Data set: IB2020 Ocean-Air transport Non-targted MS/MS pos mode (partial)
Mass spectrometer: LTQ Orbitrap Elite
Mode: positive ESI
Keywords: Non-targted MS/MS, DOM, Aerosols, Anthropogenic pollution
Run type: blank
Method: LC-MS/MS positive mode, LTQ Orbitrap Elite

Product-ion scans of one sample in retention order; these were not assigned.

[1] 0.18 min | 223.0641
masses: [80.0741,81.0014,101.0189,212.7517,215.8697,223.0625]
heights: [18,14,18,16,20,100]

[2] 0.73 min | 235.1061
masses: [111.0533,113.9632,131.9739,151.0387,154.9893,211.9297,229.9258,235.1058]
heights: [15,20,35,47,3,5,5,100]

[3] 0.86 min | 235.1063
masses: [111.0534,113.9634,131.9740,151.0388,211.9298,229.9269,235.1059]
heights: [16,9,14,45,3,2,100]

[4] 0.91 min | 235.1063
masses: [111.0533,113.9635,131.9740,151.0388,207.0317,207.0538,229.9259,235.1059]
heights: [16,8,16,47,3,5,4,100]

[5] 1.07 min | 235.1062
masses: [111.0533,113.9633,131.9740,151.0387,211.9300,229.9274,235.1058]
heights: [16,8,13,51,2,3,100]

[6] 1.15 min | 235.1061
masses: [111.0532,113.9632,131.9739,151.0387,211.9291,229.9258,235.1057]
heights: [17,6,10,48,2,3,100]

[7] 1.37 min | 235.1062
masses: [111.0532,113.9634,131.9739,151.0387,211.9307,229.9254,235.1057]
heights: [17,5,10,47,2,4,100]

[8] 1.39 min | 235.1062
masses: [111.0533,113.9636,131.9740,151.0388,229.9258,235.1059]
heights: [17,6,10,49,3,100]

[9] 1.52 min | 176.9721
masses: [66.0695,96.0370,113.0697,128.9503,131.0014,146.9612,149.0120,153.9366,159.0805,167.0225,171.9472]
heights: [5,6,4,9,7,15,83,50,5,100,8]

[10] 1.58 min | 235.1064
masses: [111.0534,113.9634,131.9740,151.0387,224.9275,229.9275,235.1058]
heights: [17,4,7,48,2,4,100]

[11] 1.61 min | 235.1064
masses: [111.0533,113.9636,131.9740,151.0388,207.0316,229.9258,235.1058]
heights: [17,5,9,49,3,3,100]

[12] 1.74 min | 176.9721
masses: [71.0788,115.1400,119.9336,128.9499,131.0010,135.9253,146.9602,149.0118,149.0948,153.9364,159.0794,167.0223,171.9466,176.9697]
heights: [4,5,5,8,6,5,16,75,5,45,5,100,14,5]

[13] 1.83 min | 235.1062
masses: [111.0532,113.9636,131.9740,148.9894,151.0387,207.0304,229.9272,235.1057]
heights: [16,4,6,2,47,6,3,100]

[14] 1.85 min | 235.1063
masses: [111.0533,113.9634,131.9737,148.9893,151.0387,207.0309,229.9260,235.1057]
heights: [19,5,7,3,49,5,3,100]

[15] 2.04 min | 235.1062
masses: [111.0534,113.9638,131.9740,151.0387,207.0311,224.9275,229.9275,235.1059]
heights: [16,3,8,49,4,2,3,100]

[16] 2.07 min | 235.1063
masses: [111.0532,113.9636,131.9738,151.0387,207.0310,229.9272,235.1056]
heights: [16,3,6,47,2,3,100]

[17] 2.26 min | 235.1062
masses: [111.0533,113.9632,131.9737,151.0386,207.0308,207.0528,229.9271,235.1057]
heights: [18,4,6,47,2,2,4,100]

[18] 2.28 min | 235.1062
masses: [111.0533,113.9632,131.9742,151.0388,229.9274,235.1059]
heights: [17,3,5,44,3,100]

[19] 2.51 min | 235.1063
masses: [111.0533,113.9634,131.9742,151.0387,207.0318,229.9270,235.1059]
heights: [16,3,5,51,2,4,100]

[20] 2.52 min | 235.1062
masses: [111.0534,113.9639,131.9741,151.0388,207.0321,229.9279,235.1059]
heights: [14,2,6,46,2,3,100]

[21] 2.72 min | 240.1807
masses: [136.9039,188.9198,206.9309,216.9149,217.0146,234.9009,234.9256,235.0269,240.1774]
heights: [46,17,12,100,16,12,15,6,18]

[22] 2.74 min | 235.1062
masses: [111.0533,113.9633,131.9744,151.0387,229.9270,235.1059]
heights: [17,4,4,44,3,100]

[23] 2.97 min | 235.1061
masses: [111.0532,113.9636,131.9740,151.0387,229.9277,235.1059]
heights: [16,3,5,47,3,100]

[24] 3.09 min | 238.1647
masses: [121.1420,127.0438,134.9037,184.0287,186.9203,204.9298,214.9144,232.9246]
heights: [5,5,47,7,18,12,100,12]

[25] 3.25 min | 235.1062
masses: [111.0533,113.9635,131.9742,151.0388,207.0540,229.9277,235.1067]
heights: [17,3,4,49,2,3,100]

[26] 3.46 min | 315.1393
masses: [127.1298,149.1121,154.1075,170.0853,171.1204,193.1023,315.1378]
heights: [7,5,6,17,30,100,62]

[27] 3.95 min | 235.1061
masses: [111.0532,113.9628,131.9740,151.0385,229.9262,235.1060]
heights: [17,3,4,47,3,100]

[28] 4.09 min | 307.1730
masses: [185.1364,186.1397,307.1731]
heights: [100,8,77]

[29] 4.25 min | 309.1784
masses: [185.1361,186.1396,187.1418,309.1784]
heights: [27,33,34,100]

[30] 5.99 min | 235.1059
masses: [111.0532,113.9627,131.9734,151.0387,179.0781,186.0875,207.0290,229.9265,235.1047]
heights: [17,2,3,45,2,2,2,2,100]

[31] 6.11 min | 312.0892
masses: [73.9338,85.9095,101.1270,242.1517,256.2451,271.0622,289.0729,307.0829]
heights: [6,6,5,6,5,21,100,27]

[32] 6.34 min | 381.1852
masses: [51.9496,53.0721,55.9566,92.9422,94.1314,179.1038,206.1098,209.0784,223.0936,233.1510,249.1112,256.1010,269.7053,307.1507,321.1663,323.1463,381.1873]
heights: [5,5,4,5,4,81,5,51,69,31,5,5,5,9,14,8,100]

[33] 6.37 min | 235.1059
masses: [111.0533,113.9640,131.9740,151.0388,229.9274,235.1062]
heights: [18,3,3,49,2,100]

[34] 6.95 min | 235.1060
masses: [111.0532,131.9743,151.0387,207.0536,221.0838,235.1061]
heights: [17,2,51,2,2,100]

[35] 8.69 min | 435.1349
masses: [369.0804,389.1075,394.1126,407.1188,412.1233,430.1339,435.1344]
heights: [5,15,14,63,100,84,6]

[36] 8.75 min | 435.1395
masses: [289.2135,351.0734,369.0810,389.1079,394.1113,407.1182,412.1228,430.1335,435.1404]
heights: [5,5,7,18,12,61,100,85,15]

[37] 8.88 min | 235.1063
masses: [111.0535,151.0390,152.0423,235.1061]
heights: [22,56,3,100]

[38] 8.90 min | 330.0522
masses: [289.0240,307.0357,308.0384,325.0462,326.0490,330.0513]
heights: [5,100,7,99,7,21]

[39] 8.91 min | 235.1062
masses: [111.0535,151.0390,235.1060]
heights: [16,44,100]

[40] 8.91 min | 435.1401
masses: [369.0818,389.1076,394.1117,407.1187,412.1237,430.1345,435.1395]
heights: [4,21,10,75,100,68,14]
